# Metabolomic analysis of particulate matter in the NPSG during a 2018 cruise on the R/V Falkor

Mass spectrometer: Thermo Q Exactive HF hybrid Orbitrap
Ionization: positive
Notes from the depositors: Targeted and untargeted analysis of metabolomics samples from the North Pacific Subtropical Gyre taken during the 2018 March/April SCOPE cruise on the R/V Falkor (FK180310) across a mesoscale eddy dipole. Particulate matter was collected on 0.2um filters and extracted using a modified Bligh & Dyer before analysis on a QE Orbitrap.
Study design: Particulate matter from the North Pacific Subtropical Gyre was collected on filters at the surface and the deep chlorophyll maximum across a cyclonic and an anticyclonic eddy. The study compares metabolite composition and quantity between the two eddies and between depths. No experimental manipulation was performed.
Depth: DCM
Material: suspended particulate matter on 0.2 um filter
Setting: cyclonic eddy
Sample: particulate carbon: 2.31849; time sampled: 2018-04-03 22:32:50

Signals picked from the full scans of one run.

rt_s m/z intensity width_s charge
10 310.223 1.1e5 47 -
10 272.186 1.1e5 84 -
10 286.165 9.5e4 409 -
10 460.291 6.9e4 55 -
10 149.133 4.9e4 4 -
11 390.249 2.7e5 63 -
11 322.223 2.1e5 48 -
11 181.170 1.7e5 521 -
11 330.191 1.5e5 68 -
11 316.176 1.2e5 262 -
11 448.255 9.4e4 87 -
11 169.050 8.9e4 13 -
11 316.249 7.3e4 51 -
11 167.143 5.7e4 14 -
11 128.107 5.7e4 7 -
11 328.212 5.3e4 7 -
11 173.117 4.8e4 6 -
11 173.081 4.8e4 6 -
12 394.244 2.7e5 54 -
12 366.249 2.7e5 48 -
12 318.228 2.6e5 48 -
12 392.265 2.6e5 53 1
12 378.249 2.6e5 60 -
12 406.244 2.6e5 63 -
12 316.212 2.5e5 60 -
12 422.275 2.5e5 59 -
12 336.238 2.2e5 49 -
12 302.196 2.0e5 83 -
12 320.171 1.9e5 84 -
12 418.244 1.4e5 84 -
12 360.202 1.3e5 84 -
12 306.228 1.3e5 49 -
12 362.254 1.2e5 60 -
12 466.302 1.1e5 60 -
12 424.255 1.1e5 83 -
12 390.212 1.1e5 95 -
12 462.307 9.6e4 54 -
12 450.307 9.3e4 52 -
12 258.170 8.7e4 126 -
12 466.266 7.6e4 83 -
12 390.285 7.5e4 45 -
12 416.265 7.1e4 61 -
12 424.292 6.8e4 46 -
12 496.313 6.7e4 42 -
12 480.281 6.3e4 40 -
12 330.264 5.7e4 51 -
12 159.117 5.0e4 8 -
12 522.328 5.0e4 11 -
13 278.196 1.8e5 45 -
13 136.076 1.8e5 30 -
13 410.239 1.6e5 54 -
13 406.280 1.5e5 54 -
13 404.228 1.3e5 84 -
13 434.239 1.1e5 84 -
13 409.263 9.2e4 46 -
13 358.223 9.0e4 111 -
13 248.186 8.7e4 72 -
13 426.271 7.6e4 63 -
13 440.286 7.4e4 47 -
13 452.250 7.1e4 14 -
13 386.254 6.9e4 12 -
13 420.224 5.9e4 13 -
13 122.060 5.6e4 19 -
15 354.213 1.4e5 56 -
15 332.243 1.3e5 54 -
15 330.228 1.2e5 60 -
15 325.204 1.0e5 59 -
15 388.270 9.7e4 45 -
15 376.270 7.8e4 59 -
15 349.242 7.5e4 42 -
15 480.318 7.4e4 47 -
15 338.181 6.0e4 34 -
15 394.208 5.5e4 27 -
15 185.154 5.3e4 6 -
15 117.103 4.2e4 6 -
16 448.291 1.4e5 45 -
16 321.211 1.3e5 62 -
16 478.302 1.2e5 48 -
16 374.218 1.2e5 143 -
16 344.207 1.1e5 95 -
16 422.239 1.1e5 83 -
16 462.270 8.7e4 83 -
16 318.155 6.1e4 16 -
16 395.248 5.8e4 22 -
16 223.097 5.1e4 12 -
17 410.276 1.9e5 48 -
17 147.081 4.5e4 8 -
17 349.206 4.4e4 8 -
18 108.081 1.5e5 48 -
18 454.265 7.4e4 91 -
18 130.065 5.4e4 11 -
18 244.191 5.2e4 6 -
18 222.149 5.0e4 9 -
19 347.227 6.7e4 50 -
19 423.279 6.3e4 35 -
19 412.255 6.3e4 19 -
19 468.281 5.6e4 19 -
19 243.207 4.5e4 5 -
20 421.264 6.9e4 52 -
21 416.228 5.5e4 16 -
22 71.050 4.8e4 16 -
24 508.313 5.6e4 14 -
24 119.069 4.8e4 16 -
24 118.123 4.5e4 8 -
25 237.160 4.6e4 23 -
27 446.275 8.8e4 47 -
27 153.102 4.9e4 7 -
27 185.154 5.2e4 4 -
27 136.022 5.2e4 7 -
27 256.155 5.1e4 10 -
29 305.179 6.0e4 37 -
30 299.185 4.6e4 8 -
32 271.191 5.3e4 7 -
32 202.108 5.0e4 5 -
32 325.164 5.0e4 9 -
32 398.239 4.9e4 7 -
32 235.133 4.5e4 12 -
33 273.170 6.2e4 13 -
34 331.176 6.3e4 32 -
35 309.211 4.9e4 6 -
36 452.250 6.4e4 26 -
36 301.127 4.7e4 8 -
37 398.994 7.9e4 73 -
37 173.117 5.1e4 11 -
38 140.107 5.8e4 12 -
39 89.060 5.3e4 17 -
39 167.118 4.2e4 9 -
40 244.191 5.4e4 14 -
40 295.191 4.4e4 6 -
41 124.044 5.4e4 8 -
42 344.243 5.8e4 6 -
42 522.328 4.8e4 23 -
42 111.067 4.6e4 4 -
43 263.169 4.5e4 7 -
43 184.097 4.3e4 11 -
44 432.260 1.0e5 91 -
44 302.233 6.3e4 56 -
44 314.196 5.5e4 14 -
44 398.239 5.0e4 6 -
44 299.186 4.6e4 5 -
46 149.117 1.2e5 229 -
46 149.014 1.0e5 63 -
46 482.297 6.0e4 56 -
46 394.208 6.0e4 26 -
46 157.170 5.7e4 37 -
46 300.217 5.2e4 16 -
47 202.108 6.0e4 11 -
47 153.102 5.5e4 70 -
47 379.216 5.1e4 20 -
47 158.027 4.8e4 8 -
47 359.207 4.3e4 8 -
48 407.248 5.2e4 13 -
48 120.973 4.8e4 31 -
48 393.268 4.4e4 6 -
49 420.224 6.5e4 37 -
49 357.968 6.4e4 39 -
49 122.071 6.3e4 13 -
49 277.185 5.4e4 12 -
49 325.164 4.9e4 6 -
50 300.181 8.5e4 307 -
52 118.123 4.9e4 29 -
53 256.155 5.6e4 16 -
54 214.108 5.3e4 53 -
54 140.107 4.9e4 14 -
54 111.067 4.6e4 7 -
58 112.051 5.4e4 16 -
58 100.025 5.2e4 20 -
58 143.107 5.1e4 19 -
58 223.097 4.7e4 18 -
58 218.103 4.7e4 6 -
58 199.181 4.3e4 16 -
59 406.208 5.0e4 43 -
59 85.029 4.9e4 13 -
59 173.081 4.0e4 6 -
60 329.196 6.3e4 67 -
60 71.050 4.2e4 5 -
60 105.045 4.2e4 9 -
62 230.175 4.8e4 13 -
62 89.060 4.1e4 17 -
62 259.154 4.5e4 6 -
63 340.197 5.9e4 8 -
63 157.170 5.5e4 8 -
63 147.081 5.4e4 32 -
63 492.281 5.2e4 27 -
63 359.207 4.7e4 9 -
65 399.200 4.9e4 8 -
67 87.056 5.2e4 30 -
69 117.103 4.4e4 10 -
70 203.092 5.8e4 41 -
70 339.180 4.3e4 9 -
73 281.138 5.3e4 26 -
73 157.122 4.9e4 12 -
73 97.102 4.6e4 42 -
73 288.145 4.0e4 11 -
74 234.170 4.2e4 9 -
75 230.175 4.3e4 7 -
75 278.211 4.1e4 7 -
77 313.127 4.4e4 8 -
77 136.022 4.1e4 7 -
77 157.170 5.7e4 29 -
77 355.175 4.9e4 24 -
77 142.123 4.8e4 11 -
78 243.159 6.5e4 70 -
78 265.143 5.5e4 13 -
79 140.107 4.6e4 14 -
80 167.118 5.5e4 19 -
80 339.180 4.7e4 21 -
81 139.087 6.1e4 83 -
81 118.123 5.7e4 19 -
81 385.184 5.1e4 24 -
81 85.029 4.9e4 38 -
81 383.206 4.9e4 10 -
81 345.191 4.8e4 6 -
81 387.201 4.8e4 21 -
82 285.030 6.8e4 48 -
82 359.207 5.5e4 9 -
82 336.166 5.2e4 6 -
82 235.133 5.0e4 25 -
82 362.182 4.9e4 29 -
82 420.224 4.6e4 12 -
82 237.160 4.5e4 6 -
83 452.250 5.6e4 32 -
83 343.212 4.9e4 19 -
85 93.041 6.6e4 59 -
85 244.118 5.4e4 18 -
86 232.191 5.5e4 9 -
87 138.055 5.1e4 30 -
88 357.099 1.9e5 94 -
88 184.097 5.1e4 22 -
88 278.212 5.0e4 6 -
88 394.208 4.7e4 22 -
88 313.997 6.7e4 79 -
88 256.155 5.2e4 18 -
88 284.150 4.8e4 19 -
89 140.079 5.1e4 39 -
89 111.067 4.8e4 9 -
89 259.154 4.7e4 8 -
90 336.326 5.9e4 60 -
90 120.973 4.5e4 7 -
91 99.092 2.6e5 5 -
91 84.056 1.9e5 4 -
91 116.119 1.4e5 3 -
91 90.092 9.7e4 110 -
91 122.072 9.4e4 61 -
91 112.051 8.8e4 46 -
91 90.056 6.0e4 9 -
93 432.239 1.0e5 9 -
93 373.094 6.6e4 22 -
93 89.060 4.6e4 14 -
93 310.311 4.6e4 11 -
93 157.123 4.5e4 19 -
93 88.040 4.1e4 5 -
94 415.212 1.2e5 7 -
94 172.116 5.9e4 83 -
94 198.113 4.7e4 27 -
95 64.017 6.5e4 13 -
95 231.159 5.0e4 8 -
95 118.123 4.1e4 6 -
97 95.044 6.6e4 32 -
97 330.228 5.4e4 22 -
97 345.191 4.7e4 17 -
98 259.148 1.3e5 6 -
98 231.116 1.2e5 18 -
98 216.086 7.8e4 21 -
98 141.001 6.4e4 6 -
98 288.217 5.1e4 18 -
98 247.167 5.0e4 10 -
98 110.069 4.9e4 8 -
98 323.186 4.4e4 7 -
99 280.176 2.2e5 8 -
99 192.139 1.5e5 7 -
99 263.149 8.4e4 5 -
99 399.200 6.3e4 56 -
99 232.119 5.6e4 42 -
99 385.184 5.3e4 18 -
99 221.154 5.0e4 37 -
99 199.181 4.4e4 7 -
100 219.123 1.8e5 7 -
100 158.027 9.1e4 24 -
100 236.150 2.6e5 7 -
100 279.158 4.3e4 7 -
100 116.079 3.7e4 8 -
102 149.060 7.7e4 62 -
102 175.097 6.9e4 5 -
102 212.136 5.1e4 16 -
102 216.160 4.1e4 9 -
102 220.133 1.2e5 10 -
102 163.133 7.1e4 6 -
105 280.139 7.9e4 6 -
105 240.143 6.8e4 10 -
105 161.133 6.1e4 72 -
105 90.056 5.0e4 11 -
105 359.207 4.9e4 13 -
105 385.222 4.7e4 7 -
105 164.107 4.5e4 7 -
106 432.281 1.4e5 6 -
106 228.196 1.4e5 328 -
106 369.189 5.8e4 43 -
107 194.154 1.5e5 8 -
107 73.029 6.2e4 5 -
107 355.174 6.1e4 11 -
107 253.106 5.9e4 57 -
107 142.123 4.6e4 11 -
107 259.154 4.4e4 9 -
108 179.092 1.7e5 5 -
108 231.123 1.0e5 422 -
108 193.144 9.5e4 6 -
108 243.207 5.4e4 13 -
108 232.191 5.1e4 8 -
108 373.094 4.8e4 16 -
108 295.153 4.7e4 21 -
109 196.118 2.3e5 6 -
109 99.092 2.2e5 7 -
109 244.191 9.9e4 17 -
109 309.169 4.9e4 6 -
109 394.208 4.9e4 10 -
110 226.180 1.4e5 18 -
110 327.201 6.8e4 5 -
110 256.155 5.8e4 7 -
110 221.154 4.8e4 7 -
111 147.081 5.8e4 19 -
112 137.108 4.6e4 6 -
113 273.170 6.2e4 80 -
113 140.107 6.0e4 59 -
114 283.175 2.6e5 7 -
114 339.180 5.6e4 18 -
114 137.133 5.5e4 61 -
115 143.107 9.4e4 34 -
116 212.165 1.2e5 10 -
116 152.107 1.2e5 447 -
116 407.093 1.1e5 5 -
116 230.175 1.1e5 13 -
116 402.137 9.8e4 5 -
116 223.097 7.5e4 250 -
116 265.143 6.3e4 34 -
116 466.302 5.4e4 5 -
117 279.890 2.6e5 7 -
117 93.070 2.2e5 481 -
117 277.891 2.1e5 7 -
117 356.885 1.9e5 6 -
117 150.092 1.3e5 449 -
117 444.970 1.3e5 5 -
117 442.970 1.2e5 5 -
117 281.888 9.5e4 5 -
117 106.066 7.0e4 126 -
117 268.155 6.5e4 114 -
117 167.118 6.0e4 13 -
117 315.301 5.8e4 7 -
117 107.050 5.5e4 21 -
117 100.025 5.5e4 30 -
117 157.123 5.5e4 13 -
118 358.885 1.9e5 5 -
118 207.102 9.9e4 388 -
118 158.118 8.1e4 29 -
118 406.281 5.5e4 14 -
119 185.117 1.9e5 421 -
119 217.107 1.5e5 402 -
119 136.112 1.3e5 457 -
119 240.123 7.5e4 167 -
119 220.155 5.8e4 14 -
119 205.123 5.6e4 30 -
120 199.097 2.4e5 464 -
120 260.150 1.8e5 471 -
120 152.128 1.6e5 6 -
120 117.091 1.0e5 11 -
120 214.144 8.3e4 471 -
120 127.112 7.9e4 420 -
120 295.190 5.7e4 5 -
121 117.103 1.1e5 11 -
121 255.143 8.6e4 19 -
121 281.138 6.9e4 59 -
121 317.160 6.3e4 26 -
121 355.174 6.1e4 31 -
121 139.087 6.1e4 24 -
122 218.139 1.8e5 23 -
122 85.077 1.6e5 4 -
122 301.127 9.6e4 22 -
122 225.123 9.4e4 171 -
122 143.070 8.8e4 298 -
122 133.086 8.8e4 25 -
122 340.197 8.4e4 20 -
122 203.092 7.8e4 31 -
122 153.102 6.2e4 68 -
122 83.086 5.9e4 70 -
123 198.149 2.5e5 5 -
123 102.092 2.4e5 483 -
123 119.086 2.2e5 319 -
123 181.086 2.1e5 451 -
123 210.160 2.0e5 6 -
123 216.160 1.4e5 5 -
123 151.076 1.3e5 480 -
123 229.107 1.2e5 34 -
123 168.102 1.2e5 455 -
123 242.139 1.2e5 43 -
123 227.091 1.2e5 11 -
123 261.134 1.1e5 79 -
123 199.133 1.0e5 481 -
123 315.143 9.0e4 81 -
123 313.126 7.2e4 11 -
123 198.113 6.8e4 71 -
